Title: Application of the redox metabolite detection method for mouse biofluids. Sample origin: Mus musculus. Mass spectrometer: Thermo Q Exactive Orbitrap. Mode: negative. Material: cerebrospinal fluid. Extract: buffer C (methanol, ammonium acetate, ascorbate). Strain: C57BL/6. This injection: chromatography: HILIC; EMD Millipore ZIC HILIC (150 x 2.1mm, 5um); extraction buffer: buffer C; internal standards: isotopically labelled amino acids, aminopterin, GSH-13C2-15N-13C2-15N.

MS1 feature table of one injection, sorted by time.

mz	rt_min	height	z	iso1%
233.191	8.85	2.1e4	-	-
101.061	8.88	1.6e5	-	-
116.983	8.88	5.8e4	-	-
390.037	8.88	5.2e4	-	-
95.014	8.88	4.4e4	-	-
235.121	8.88	4.0e4	-	-
309.174	8.88	3.8e4	-	-
241.145	8.88	3.3e4	-	-
298.047	8.88	3.2e4	-	-
453.016	8.88	3.1e4	-	-
317.032	8.88	2.8e4	-	-
88.012	8.90	7.8e4	-	-
374.054	8.90	7.2e4	-	-
334.046	8.90	5.7e4	-	-
389.003	8.90	4.7e4	-	-
380.028	8.90	4.4e4	-	-
299.044	8.90	4.1e4	-	-
381.048	8.92	9.1e4	-	-
442.184	8.92	2.0e4	-	-
88.040	8.93	1.7e5	-	-
391.033	8.93	1.3e5	-	-
381.025	8.93	1.3e5	-	-
409.043	8.93	1.3e5	-	-
346.047	8.93	8.9e4	-	-
392.065	8.93	8.6e4	-	-
366.068	8.93	7.7e4	-	-
382.063	8.93	5.3e4	-	-
564.029	8.95	1.8e4	-	-
392.053	8.95	1.3e5	-	-
502.220	8.95	1.3e5	-	-
357.028	8.98	1.5e5	-	-
235.170	8.98	1.3e5	-	-
249.150	8.98	1.3e5	-	-
579.040	8.98	1.3e5	-	-
436.024	8.98	1.2e5	-	-
390.049	8.98	1.1e5	-	-
362.051	8.98	1.1e5	-	-
543.060	8.98	1.0e5	-	-
548.048	8.98	9.3e4	-	-
469.212	9.00	9.7e4	-	-
359.025	9.02	3.7e4	-	-
306.986	9.05	1.3e5	-	-
570.999	9.05	8.6e4	-	-
359.020	9.05	5.2e4	-	-
359.066	9.05	4.2e4	-	-
419.010	9.05	3.2e4	-	-
534.079	9.05	2.5e4	-	-
542.064	9.05	2.0e4	-	-
572.058	9.05	1.7e5	-	-
573.059	9.05	1.6e5	-	-
389.004	9.07	2.4e4	-	-
550.060	9.10	1.5e5	-	-
351.040	9.12	4.4e4	-	-
520.036	9.14	2.8e4	-	-
469.212	9.15	1.5e5	-	-
351.027	9.15	1.4e5	-	-
351.075	9.17	3.6e4	-	-
394.017	9.17	3.0e4	-	-
536.078	9.19	2.0e4	-	-
570.046	9.20	1.4e5	-	-
551.056	9.20	1.2e5	-	-
373.028	9.22	1.4e5	-	-
72.993	9.22	1.2e5	-	-
391.032	9.25	1.6e5	1	5
349.042	9.25	1.6e5	-	-
374.031	9.25	1.2e5	-	-
264.160	9.25	1.1e5	-	-
357.027	9.27	1.6e5	-	-
392.065	9.27	1.5e5	-	-
386.066	9.27	1.5e5	-	-
570.998	9.27	1.4e5	-	-
347.043	9.27	1.4e5	-	-
376.006	9.27	1.3e5	-	-
374.054	9.27	1.3e5	-	-
587.027	9.27	1.2e5	-	-
389.003	9.27	1.2e5	-	-
257.981	9.27	1.1e5	-	-
433.006	9.27	1.1e5	-	-
533.059	9.27	1.1e5	-	-
339.057	9.27	1.1e5	-	-
293.176	9.27	9.9e4	1	5
354.065	9.27	9.6e4	-	-
376.019	9.27	8.1e4	-	-
392.052	9.30	1.1e5	-	-
566.040	9.30	1.0e5	-	-
473.186	9.30	8.6e4	-	-
80.965	9.32	1.7e5	-	-
282.252	9.32	1.1e5	-	-
74.991	9.32	8.5e4	-	-
374.030	9.32	7.1e4	-	-
250.145	9.32	6.0e4	-	-
237.125	9.35	8.0e4	-	-
161.046	9.35	7.6e4	-	-
356.977	9.35	5.0e4	-	-
317.033	9.35	4.4e4	-	-
254.220	9.35	3.6e4	-	-
390.998	9.35	3.6e4	-	-
87.045	9.37	1.7e5	-	-
347.043	9.37	1.1e5	-	-
96.977	9.37	1.1e5	-	-
257.981	9.37	1.0e5	-	-
426.938	9.37	8.8e4	-	-
533.059	9.37	7.7e4	-	-
394.063	9.37	6.6e4	-	-
332.062	9.37	6.0e4	-	-
601.021	9.37	5.2e4	-	-
377.043	9.37	5.1e4	-	-
267.233	9.37	4.9e4	-	-
354.065	9.37	4.3e4	-	-
326.188	9.37	4.0e4	-	-
330.979	9.37	3.9e4	-	-
390.049	9.37	3.8e4	-	-
277.057	9.37	3.6e4	-	-
323.062	9.37	3.2e4	-	-
266.151	9.37	3.2e4	-	-
389.053	9.37	3.1e4	-	-
394.051	9.37	3.0e4	-	-
408.059	9.37	2.9e4	-	-
381.013	9.37	2.8e4	-	-
573.030	9.37	2.6e4	-	-
154.015	9.40	1.1e5	-	-
278.002	9.40	5.8e4	-	-
371.066	9.40	5.2e4	-	-
328.037	9.40	3.4e4	-	-
298.047	9.40	3.3e4	-	-
517.141	9.40	2.7e4	-	-
459.001	9.40	2.5e4	-	-
409.009	9.40	2.3e4	-	-
407.045	9.42	7.0e4	-	-
102.020	9.42	6.8e4	-	-
265.083	9.42	5.3e4	-	-
390.037	9.42	5.3e4	-	-
179.056	9.42	4.9e4	-	-
224.083	9.42	4.2e4	-	-
149.010	9.42	4.1e4	-	-
785.068	9.42	3.3e4	-	-
149.046	9.42	3.3e4	-	-
235.121	9.42	2.9e4	-	-
277.145	9.42	2.4e4	-	-
388.026	9.42	2.3e4	-	-
343.076	9.42	2.1e4	-	-
239.140	9.42	2.1e4	-	-
309.174	9.42	1.9e4	-	-
280.236	9.42	1.9e4	-	-
587.049	9.45	1.1e5	1	18
194.991	9.45	6.8e4	-	-
144.030	9.45	5.0e4	-	-
103.040	9.45	4.3e4	-	-
169.087	9.45	3.7e4	-	-
225.186	9.45	3.6e4	-	-
155.071	9.45	3.1e4	-	-
92.025	9.45	2.7e4	-	-
90.028	9.45	2.7e4	-	-
269.212	9.45	2.4e4	-	-
471.026	9.45	2.2e4	-	-
586.040	9.45	2.0e4	-	-
283.256	9.45	1.9e4	-	-
185.082	9.47	5.2e4	-	-
345.044	9.47	4.8e4	-	-
105.936	9.47	4.2e4	-	-
154.998	9.47	4.1e4	-	-
388.050	9.47	3.3e4	-	-
459.327	9.47	2.9e4	-	-
363.038	9.47	2.8e4	-	-
387.068	9.47	2.7e4	-	-
593.036	9.47	2.2e4	-	-
99.006	9.47	2.2e4	-	-
270.252	9.47	2.0e4	-	-
247.046	9.47	2.0e4	-	-
603.022	9.47	1.9e4	-	-
393.048	9.49	6.0e4	-	-
410.986	9.49	3.4e4	-	-
175.088	9.50	7.4e4	-	-
342.113	9.50	5.0e4	-	-
200.025	9.50	4.3e4	-	-
134.047	9.50	4.0e4	-	-
382.063	9.50	3.3e4	-	-
166.023	9.50	3.0e4	-	-
395.009	9.50	3.0e4	-	-
112.004	9.50	2.9e4	-	-
408.048	9.50	2.0e4	-	-
125.900	9.50	1.9e4	-	-
570.999	9.52	1.4e5	1	37
426.938	9.52	1.1e5	-	-
332.063	9.52	1.0e5	-	-
364.991	9.52	1.0e5	-	-
228.997	9.52	9.3e4	-	-
239.060	9.52	8.8e4	-	-
259.984	9.52	7.0e4	-	-
347.043	9.52	6.5e4	-	-
152.989	9.52	6.4e4	-	-
182.010	9.52	5.8e4	-	-
136.040	9.52	5.4e4	-	-
319.048	9.52	4.7e4	-	-
220.147	9.52	4.3e4	-	-
125.024	9.52	3.7e4	-	-
250.978	9.52	3.7e4	-	-
259.977	9.52	3.5e4	-	-
252.964	9.52	3.0e4	-	-
371.023	9.52	3.0e4	-	-
321.985	9.52	3.0e4	-	-
112.999	9.52	2.5e4	-	-
330.980	9.52	2.2e4	-	-
163.077	9.52	2.0e4	-	-
363.091	9.52	2.0e4	-	-
123.056	9.52	1.9e4	-	-
357.028	9.52	1.9e4	-	-
417.003	9.52	1.9e4	-	-
309.023	9.52	1.9e4	-	-
262.153	9.52	1.8e4	-	-
346.047	9.52	1.8e4	-	-
327.034	9.55	1.2e5	-	-
166.054	9.55	9.3e4	-	-
154.999	9.55	5.2e4	-	-
225.186	9.55	2.6e4	-	-
306.077	9.55	2.2e4	-	-
111.045	9.55	2.1e4	-	-
179.989	9.55	2.0e4	-	-
223.028	9.57	8.9e4	-	-
119.050	9.57	4.9e4	-	-
276.992	9.57	4.7e4	-	-
199.134	9.57	3.7e4	-	-
299.044	9.57	3.0e4	-	-
199.098	9.57	2.6e4	-	-
226.996	9.57	2.5e4	-	-
234.158	9.57	2.2e4	-	-
213.143	9.57	2.1e4	-	-
358.058	9.57	2.0e4	-	-
169.099	9.57	2.0e4	-	-
280.207	9.57	2.0e4	-	-
432.968	9.57	1.9e4	-	-
109.029	9.57	1.8e4	-	-
236.987	9.57	1.8e4	-	-
173.082	9.60	2.6e4	-	-
86.025	9.60	2.5e4	-	-
166.023	9.60	2.5e4	-	-
112.040	9.60	2.2e4	-	-
96.977	9.62	9.1e4	-	-
225.099	9.62	4.8e4	-	-
350.995	9.62	3.2e4	-	-
134.865	9.62	3.1e4	-	-
157.051	9.62	2.6e4	-	-
117.056	9.62	2.3e4	-	-
140.978	9.65	4.0e4	-	-
113.061	9.65	3.1e4	-	-
241.144	9.65	2.8e4	-	-
223.134	9.65	1.8e4	-	-
239.140	9.67	2.1e4	-	-
122.968	9.67	6.9e4	-	-
182.964	9.67	4.2e4	-	-
154.947	9.67	4.2e4	-	-
321.047	9.67	3.2e4	-	-
127.040	9.67	2.8e4	-	-
347.043	9.70	1.7e5	-	-
151.040	9.70	1.6e5	-	-
174.041	9.70	1.6e5	-	-
393.049	9.70	1.5e5	-	-
335.043	9.70	1.4e5	-	-
426.938	9.70	1.4e5	-	-
112.988	9.70	1.3e5	-	-
259.984	9.70	1.2e5	-	-
339.057	9.70	1.1e5	-	-
363.038	9.70	1.1e5	-	-
123.902	9.70	1.0e5	-	-
391.033	9.70	1.0e5	-	-
152.989	9.70	1.0e5	-	-
364.991	9.70	9.9e4	-	-
166.054	9.70	9.4e4	-	-
260.993	9.70	8.4e4	-	-
104.035	9.70	8.1e4	-	-
199.983	9.70	7.2e4	-	-
319.048	9.70	6.9e4	-	-
374.054	9.70	6.3e4	-	-
390.049	9.70	6.3e4	-	-
132.868	9.70	6.1e4	-	-
346.047	9.70	6.0e4	-	-
334.047	9.70	5.9e4	-	-
297.883	9.70	5.5e4	-	-
198.954	9.70	5.5e4	-	-
389.013	9.70	5.5e4	-	-
259.977	9.70	5.1e4	-	-
188.940	9.70	4.9e4	-	-
409.044	9.70	4.8e4	-	-
411.016	9.70	4.8e4	-	-
137.967	9.70	4.6e4	-	-
349.059	9.70	4.4e4	-	-
501.216	9.70	4.4e4	-	-
366.068	9.70	4.4e4	-	-
353.062	9.70	4.2e4	-	-
234.992	9.70	4.2e4	-	-
487.201	9.70	4.1e4	-	-
146.046	9.70	4.0e4	-	-
162.041	9.70	3.9e4	-	-
302.052	9.70	3.8e4	-	-
572.057	9.70	3.8e4	-	-
188.020	9.70	3.7e4	-	-
103.999	9.70	3.7e4	-	-
133.066	9.70	3.5e4	-	-
213.999	9.70	3.4e4	-	-
331.031	9.70	3.3e4	-	-
118.999	9.70	3.3e4	-	-
169.087	9.70	3.2e4	-	-
165.997	9.70	3.2e4	-	-
469.211	9.70	3.2e4	-	-
294.180	9.70	3.1e4	-	-
408.059	9.70	3.0e4	-	-
225.186	9.70	2.9e4	-	-
221.182	9.70	2.7e4	-	-
273.006	9.70	2.4e4	-	-
130.051	9.70	2.4e4	-	-
140.966	9.70	2.3e4	-	-
129.039	9.70	2.3e4	-	-
549.057	9.70	2.3e4	-	-
382.063	9.70	2.2e4	-	-
141.056	9.70	2.1e4	-	-
136.974	9.70	2.1e4	-	-
333.045	9.70	2.0e4	-	-
266.151	9.70	2.0e4	-	-
250.948	9.70	1.9e4	-	-
431.031	9.70	1.9e4	-	-
389.053	9.70	1.8e4	-	-
380.047	9.72	6.6e4	-	-
320.063	9.72	5.2e4	-	-
222.915	9.72	4.7e4	-	-
435.078	9.72	3.8e4	-	-
108.042	9.72	3.8e4	-	-
134.047	9.72	3.7e4	-	-
228.932	9.72	3.5e4	-	-
232.925	9.72	2.8e4	-	-
258.921	9.72	2.7e4	-	-
459.327	9.72	2.6e4	-	-
74.025	9.72	2.1e4	-	-
156.943	9.75	1.0e5	-	-
159.066	9.75	3.5e4	-	-
74.994	9.77	4.1e4	-	-
162.960	9.77	2.7e4	-	-
111.045	9.77	2.1e4	-	-
169.098	9.77	1.9e4	-	-
96.009	9.77	1.8e4	-	-
107.050	9.80	3.5e4	-	-
149.097	9.80	3.4e4	-	-
125.024	9.80	2.3e4	-	-
153.092	9.80	2.3e4	-	-
144.976	9.80	2.1e4	-	-
270.992	9.80	2.0e4	-	-
257.982	9.82	1.5e5	1	14
335.043	9.82	1.4e5	-	-
332.063	9.82	1.1e5	-	-
376.041	9.82	9.9e4	-	-
347.043	9.82	8.9e4	-	-
363.038	9.82	8.7e4	-	-
570.998	9.82	8.3e4	1	24
339.057	9.82	8.2e4	-	-
295.885	9.82	8.1e4	-	-
297.883	9.82	7.5e4	-	-
364.991	9.82	7.4e4	-	-
571.054	9.82	6.2e4	-	-
426.937	9.82	5.7e4	-	-
175.051	9.82	5.2e4	-	-
302.052	9.82	3.4e4	-	-
458.903	9.82	3.4e4	-	-
99.045	9.82	3.2e4	-	-
125.900	9.82	3.2e4	-	-
260.992	9.82	3.0e4	-	-
356.976	9.82	2.7e4	-	-
334.047	9.82	2.5e4	-	-
166.066	9.82	2.4e4	-	-
346.047	9.82	2.3e4	-	-
213.150	9.82	2.2e4	-	-
380.064	9.82	2.0e4	-	-
411.004	9.82	1.9e4	-	-
127.051	9.82	1.9e4	-	-
233.191	9.82	1.9e4	-	-
212.075	9.82	1.9e4	-	-
252.994	9.85	5.2e4	-	-
131.083	9.85	3.8e4	-	-
116.960	9.85	3.8e4	-	-
114.020	9.85	3.0e4	-	-
293.013	9.85	2.4e4	-	-
132.030	9.85	2.3e4	-	-
286.970	9.85	2.0e4	-	-
98.967	9.85	1.9e4	-	-
328.950	9.87	2.4e4	-	-
192.973	9.87	7.7e4	-	-
144.030	9.87	3.3e4	-	-
242.221	9.87	3.2e4	-	-
318.966	9.87	2.3e4	-	-
234.158	9.87	2.2e4	-	-
112.040	9.87	1.8e4	-	-
213.002	9.90	1.4e5	-	-
164.981	9.90	5.1e4	-	-
93.019	9.90	3.0e4	-	-
201.113	9.90	1.9e4	-	-
347.043	9.92	6.5e4	-	-
306.985	9.92	1.4e5	-	-
171.007	9.92	1.1e5	-	-
305.052	9.92	7.4e4	-	-
116.080	9.92	3.3e4	-	-
174.089	9.92	3.1e4	-	-
319.048	9.92	3.0e4	-	-
